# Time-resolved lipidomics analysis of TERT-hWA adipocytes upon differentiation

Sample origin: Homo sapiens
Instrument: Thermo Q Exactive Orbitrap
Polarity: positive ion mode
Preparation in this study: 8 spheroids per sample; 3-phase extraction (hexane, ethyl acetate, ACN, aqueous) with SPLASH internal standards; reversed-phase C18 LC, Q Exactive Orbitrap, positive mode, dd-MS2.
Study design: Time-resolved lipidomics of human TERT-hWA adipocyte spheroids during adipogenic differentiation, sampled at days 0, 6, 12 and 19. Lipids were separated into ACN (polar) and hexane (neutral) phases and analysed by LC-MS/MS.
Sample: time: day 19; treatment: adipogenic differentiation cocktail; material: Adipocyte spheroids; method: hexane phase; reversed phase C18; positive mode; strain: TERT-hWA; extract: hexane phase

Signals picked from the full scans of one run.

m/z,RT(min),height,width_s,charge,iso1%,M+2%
489.3151,32.64,1.1e5,11,-,-,-
261.1312,32.64,1.1e5,24,-,-,-
949.3123,32.64,1.0e5,11,-,-,-
511.3282,32.64,1.0e5,8,-,-,-
301.1624,32.64,9.6e4,108,-,-,-
406.9528,32.64,9.5e4,11,-,-,-
254.1866,32.64,9.1e4,8,-,-,-
983.3054,32.64,8.6e4,11,-,-,-
610.9154,32.64,8.4e4,8,-,-,-
271.1527,32.64,8.1e4,678,-,-,-
549.8609,32.64,7.3e4,13,-,-,-
895.8269,32.64,7.2e4,11,-,-,-
331.2095,32.64,7.1e4,13,-,-,-
269.0746,32.64,6.9e4,635,-,-,-
1017.2994,32.64,5.0e4,11,-,-,-
1051.2925,32.64,4.7e4,11,-,-,-
744.8451,32.69,2.3e5,11,-,-,-
786.8258,32.69,2.2e5,13,-,-,-
846.8262,32.69,2.2e5,11,-,-,-
351.0996,32.69,2.1e5,29,1,23,-
778.8389,32.69,2.1e5,11,-,-,-
640.8340,32.69,1.9e5,22,-,-,-
854.8132,32.69,1.8e5,13,-,-,-
812.8322,32.69,1.8e5,13,-,-,-
708.8210,32.69,1.7e5,19,-,-,-
880.8198,32.69,1.7e5,13,2,58,-
922.8010,32.69,1.7e5,11,1,57,-
346.0097,32.69,1.6e5,11,-,-,-
1016.7954,32.69,1.5e5,8,-,-,-
914.8146,32.69,1.4e5,11,-,-,-
676.8579,32.69,1.4e5,11,2,41,-
776.8072,32.69,1.3e5,19,-,-,-
841.8161,32.69,1.3e5,11,-,-,-
807.8221,32.69,1.2e5,13,1,45,-
739.8349,32.69,1.2e5,11,-,-,-
705.8415,32.69,1.2e5,8,-,-,-
358.2510,32.69,1.1e5,13,-,-,-
875.8093,32.69,1.1e5,11,-,-,-
468.8912,32.69,1.1e5,11,-,-,-
909.8019,32.69,1.1e5,11,-,-,-
1058.7757,32.69,1.0e5,11,-,-,-
671.8480,32.69,9.5e4,8,-,-,-
1084.7823,32.69,9.1e4,8,-,-,-
977.7888,32.69,9.1e4,11,-,-,-
912.7805,32.69,8.5e4,16,-,-,-
1011.7834,32.69,8.4e4,11,-,-,-
1126.7641,32.69,7.8e4,11,-,-,-
980.7684,32.69,5.2e4,16,-,-,-
1048.7545,32.69,5.1e4,13,-,-,-
315.0843,32.69,5.1e4,16,-,-,-
399.1782,32.69,4.5e4,11,-,-,-
271.0331,32.73,2.2e5,30,1,8,-
283.2133,32.73,6.9e4,13,-,-,-
269.1976,32.73,6.8e4,13,-,-,-
252.1445,32.73,5.4e4,11,-,-,-
437.2548,32.73,5.0e4,11,-,-,-
415.2422,32.73,4.5e4,11,-,-,-
781.8169,32.73,2.9e4,13,-,-,-
849.8047,32.78,2.5e4,11,-,-,-
258.1104,32.78,2.3e4,14,-,-,-
299.2587,32.78,2.2e4,30,-,-,-
355.0121,32.82,7.3e4,27,-,-,-
314.0979,32.82,3.8e4,16,-,-,-
782.8090,32.82,3.4e4,14,-,-,-
850.7963,32.82,3.3e4,11,-,-,-
252.1601,32.82,3.3e4,33,-,-,-
359.0076,32.82,2.6e4,27,-,-,-
376.9941,32.82,1.8e4,14,-,-,-
510.8583,32.87,7.6e4,16,-,-,-
578.8457,32.87,6.8e4,14,-,-,-
646.8332,32.87,5.4e4,14,-,-,-
714.8206,32.87,4.3e4,14,-,-,-
357.0089,32.87,4.0e4,24,-,-,-
308.8908,32.87,3.8e4,19,-,-,-
444.8657,32.87,3.5e4,16,-,-,-
512.8535,32.87,3.1e4,16,-,-,-
918.7849,32.87,2.9e4,11,-,-,-
580.8408,32.87,2.5e4,14,-,-,-
546.8933,32.87,1.9e4,14,-,-,-
832.8221,32.87,1.9e4,16,-,-,-
716.8141,32.87,1.7e4,11,-,-,-
712.8206,32.87,1.7e4,16,-,-,-
681.8724,32.87,1.7e4,11,-,-,-
780.8081,32.87,1.5e4,14,-,-,-
724.7962,32.87,1.4e4,19,-,-,-
792.7833,32.87,1.4e4,11,-,-,-
306.8952,32.91,9.6e4,22,-,-,-
442.8706,32.91,9.4e4,19,-,-,-
374.8828,32.91,7.6e4,22,-,-,-
376.8782,32.91,2.9e4,16,-,-,-
588.8208,32.91,2.2e4,19,-,-,-
274.9427,32.91,2.0e4,27,-,-,-
562.8195,32.91,1.9e4,16,-,-,-
303.8978,32.91,1.9e4,22,-,-,-
410.9170,32.91,1.8e4,19,-,-,-
613.8847,32.91,1.6e4,14,-,-,-
614.8818,32.91,1.5e4,14,-,-,-
478.9054,32.91,1.5e4,22,-,-,-
507.8612,32.91,1.4e4,11,-,-,-
680.4829,32.91,1.3e4,38,-,-,-
